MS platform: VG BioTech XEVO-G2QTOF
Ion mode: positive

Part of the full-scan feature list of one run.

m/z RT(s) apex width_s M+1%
186.978 637 3.4e2 1 -
111.520 637 5.3e2 1 -
256.918 638 3.7e2 1 -
223.989 638 8.2e2 6 -
283.262 638 3.4e2 1 -
182.960 639 3.4e2 1 -
112.521 639 3.8e2 2 -
156.990 639 3.3e2 1 -
141.987 640 4.9e2 1 -
182.961 640 3.9e2 1 -
182.963 641 4.8e2 0 -
111.522 641 6.0e2 1 -
184.988 642 6.2e2 1 -
223.986 642 4.8e2 1 -
110.021 642 3.4e2 1 -
90.508 643 4.5e2 2 -
354.272 643 4.8e2 2 -
261.223 644 9.6e2 3 -
90.508 645 4.0e2 1 -
223.987 645 3.9e2 2 -
195.993 645 3.4e2 2 -
112.017 647 5.7e2 2 -
111.116 648 3.7e2 2 -
223.992 648 3.7e2 1 -
368.421 649 6.2e2 1 -
279.091 649 4.0e2 1 -
283.263 649 4.3e2 1 -
279.094 650 5.9e2 1 -
614.487 651 5.4e2 2 -
513.355 651 6.0e2 2 -
285.244 651 3.6e2 1 -
282.280 651 8.4e2 2 -
526.439 651 3.9e2 1 -
778.532 651 3.4e2 1 50
615.398 651 4.8e2 2 -
771.495 651 3.8e2 1 -
242.246 652 6.5e2 2 22
259.170 652 6.0e2 1 -
617.425 652 5.2e2 1 -
531.359 652 3.9e2 1 -
598.493 652 3.6e2 2 -
267.267 652 5.6e2 1 -
606.253 652 4.5e2 1 -
617.414 652 4.0e2 1 -
513.368 652 4.0e2 1 -
771.506 652 3.7e2 1 77
616.415 652 5.8e2 3 -
771.517 652 4.0e2 1 -
615.413 652 5.9e2 2 -
613.482 652 5.3e2 1 -
616.404 652 5.1e2 2 -
609.450 652 6.6e2 0 37
510.437 652 5.3e2 1 -
381.245 652 4.5e2 1 -
181.125 652 4.3e2 2 -
570.454 652 3.8e2 1 58
599.407 653 6.0e2 2 -
279.097 653 5.2e2 2 -
634.412 653 4.1e2 1 -
798.497 653 3.9e2 1 -
758.576 653 3.9e2 2 -
694.416 653 3.3e2 1 -
267.267 653 4.8e2 1 -
778.541 653 3.5e2 2 35
617.433 653 3.7e2 1 -
658.503 653 3.5e2 3 -
279.093 653 7.5e2 2 -
333.299 653 3.8e2 1 -
361.238 653 4.8e2 1 -
554.471 653 4.1e2 1 -
607.262 653 6.0e2 1 -
577.374 653 4.4e2 1 -
694.405 653 4.0e2 1 47
338.343 653 3.7e2 1 -
223.990 653 3.5e2 3 -
570.456 653 8.8e2 1 -
614.493 654 6.5e2 1 37
377.333 654 6.3e2 1 -
422.390 654 8.9e2 3 -
571.470 654 3.9e2 2 -
671.307 654 4.0e2 1 -
600.399 654 3.7e2 1 -
319.300 654 3.4e2 1 -
591.388 654 7.7e2 1 -
406.290 654 4.9e2 3 -
512.413 654 4.8e2 2 -
756.563 654 3.4e2 3 -
245.227 654 7.9e2 2 -
259.171 654 4.2e2 4 -
614.470 654 3.7e2 1 -
581.419 654 3.5e2 3 -
570.458 654 8.3e2 3 -
540.444 654 4.8e2 3 -
264.239 654 4.3e2 2 -
512.424 654 3.5e2 2 -
606.352 654 6.3e2 3 -
527.439 654 4.7e2 2 -
496.422 654 4.4e2 3 53
627.285 654 4.0e2 2 -
554.458 656 8.9e2 2 26
601.418 656 6.4e2 3 -
591.397 656 5.1e2 2 -
613.408 656 5.1e2 2 -
333.300 656 5.0e2 3 -
509.397 656 4.5e2 2 -
365.247 656 4.2e2 2 -
163.112 656 1.0e3 1 -
242.247 656 9.1e2 2 -
658.516 656 7.4e2 2 -
468.385 656 6.7e2 2 -
167.106 656 4.8e2 2 -
614.498 656 4.8e2 2 -
618.416 656 4.4e2 2 -
649.413 656 3.7e2 2 -
598.494 656 3.5e2 3 -
299.201 656 3.4e2 3 -
527.429 656 5.4e2 1 -
378.356 656 4.8e2 4 -
661.416 656 4.8e2 1 -
245.230 656 4.5e2 2 -
547.376 656 3.7e2 1 -
467.410 656 6.1e2 2 -
445.289 656 5.9e2 2 -
424.364 656 4.6e2 0 -
417.282 656 4.5e2 1 -
383.260 656 4.5e2 1 -
601.402 656 3.4e2 1 -
723.469 656 3.4e2 1 -
407.329 656 6.6e2 2 -
171.151 656 4.8e2 3 -
468.393 656 4.1e2 1 -
632.400 656 3.4e2 2 -
423.388 656 5.4e2 3 -
465.365 656 4.1e2 1 -
385.300 656 4.0e2 1 -
275.255 656 3.9e2 1 -
315.197 656 6.4e2 1 -
438.378 656 6.4e2 4 -
188.957 656 6.3e2 2 -
364.314 656 9.2e2 1 -
382.246 656 4.4e2 3 -
151.097 656 3.9e2 3 -
465.382 657 9.2e2 4 -
251.046 657 6.3e2 2 -
975.546 657 4.0e2 2 -
196.059 657 3.4e2 1 -
381.242 657 7.6e2 0 -
554.464 657 6.9e2 3 39
223.063 657 4.8e2 1 -
723.459 657 3.6e2 4 -
642.517 657 3.4e2 3 -
282.279 657 7.2e2 2 -
635.404 657 5.8e2 1 49
371.103 657 5.3e2 2 -
167.106 657 4.9e2 1 -
702.536 657 4.2e2 4 -
338.338 657 3.9e2 1 -
633.406 657 5.9e2 1 -
245.225 657 5.8e2 1 -
509.404 657 5.5e2 1 -
101.070 657 4.7e2 2 -
381.239 657 8.7e2 1 -
501.087 657 6.3e2 1 -
615.484 657 5.5e2 1 -
191.179 657 5.4e2 1 -
281.248 657 3.7e2 1 -
188.962 657 4.6e2 1 -
415.282 658 4.8e2 1 -
598.494 658 3.6e2 1 -
341.211 658 4.6e2 1 -
267.270 658 7.3e2 6 -
337.274 658 5.2e2 1 -
598.485 658 4.8e2 4 -
615.493 658 4.5e2 2 -
571.465 658 4.1e2 1 -
245.228 658 6.2e2 1 -
649.399 658 5.5e2 1 -
658.517 658 4.9e2 1 -
280.266 658 3.8e2 2 -
661.427 658 3.4e2 1 -
279.230 658 4.5e2 1 -
399.186 658 5.2e2 1 -
555.463 658 4.5e2 2 -
378.331 658 4.2e2 1 -
633.430 658 3.8e2 1 -
635.412 659 8.9e2 7 -
536.168 659 4.0e2 1 -
417.281 659 5.8e2 1 -
182.128 659 4.7e2 1 -
665.414 659 3.4e2 1 -
591.394 659 1.0e3 3 -
483.410 659 7.0e2 1 -
548.369 659 5.3e2 1 -
197.119 659 3.7e2 1 -
378.351 659 5.3e2 1 -
317.204 659 5.1e2 1 -
649.409 659 4.8e2 3 -
352.321 659 9.8e2 2 -
399.264 659 4.6e2 2 -
146.978 659 4.0e2 1 -
